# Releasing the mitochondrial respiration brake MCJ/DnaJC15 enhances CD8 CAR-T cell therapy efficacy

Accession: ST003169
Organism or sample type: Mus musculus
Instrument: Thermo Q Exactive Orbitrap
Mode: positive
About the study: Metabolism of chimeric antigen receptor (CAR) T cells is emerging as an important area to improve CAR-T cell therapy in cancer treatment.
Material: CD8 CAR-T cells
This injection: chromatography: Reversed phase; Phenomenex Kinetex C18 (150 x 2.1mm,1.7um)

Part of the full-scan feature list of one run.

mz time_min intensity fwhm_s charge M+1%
368.301 2.24 7.8e4 3 - -
424.342 2.24 7.1e4 2 - -
337.105 2.24 6.5e4 2 - -
329.230 2.24 6.1e4 3 - -
243.084 2.24 3.6e4 2 - -
307.248 2.25 1.1e5 3 - -
456.353 2.25 7.4e4 2 - -
332.280 2.25 3.7e4 3 - -
83.061 2.25 5.5e5 2 - -
324.275 2.25 7.7e4 3 - -
464.332 2.25 7.5e4 2 - -
227.201 2.25 4.9e4 4 - -
486.346 2.25 4.7e4 2 - -
281.175 2.25 4.2e4 2 - -
121.069 2.25 4.0e4 5 - -
281.248 2.25 1.8e5 3 1 20
593.442 2.25 8.7e4 6 - -
388.342 2.25 8.0e4 5 - -
84.510 2.25 6.0e4 6 - -
263.222 2.25 5.4e4 2 - -
280.248 2.25 4.3e4 2 - -
270.243 2.25 3.6e4 5 - -
299.258 2.26 3.0e5 2 1 20
442.320 2.26 1.0e5 2 2 50
90.008 2.26 9.0e4 1 - -
376.306 2.26 7.7e4 2 - -
317.269 2.26 5.6e4 3 - -
420.332 2.26 4.0e4 2 - -
170.096 2.26 2.1e5 36 1 15
420.306 2.26 6.5e4 2 2 57
322.259 2.26 6.4e4 4 - -
327.214 2.26 5.5e4 10 - -
149.060 2.26 4.0e4 4 - -
166.097 2.26 3.8e4 4 - -
167.070 2.27 4.0e5 3 1 12
209.154 2.27 1.6e5 3 - -
199.169 2.27 9.7e4 3 - -
193.122 2.27 7.9e4 2 - -
180.081 2.27 3.9e4 3 - -
418.748 2.27 3.8e5 26 - -
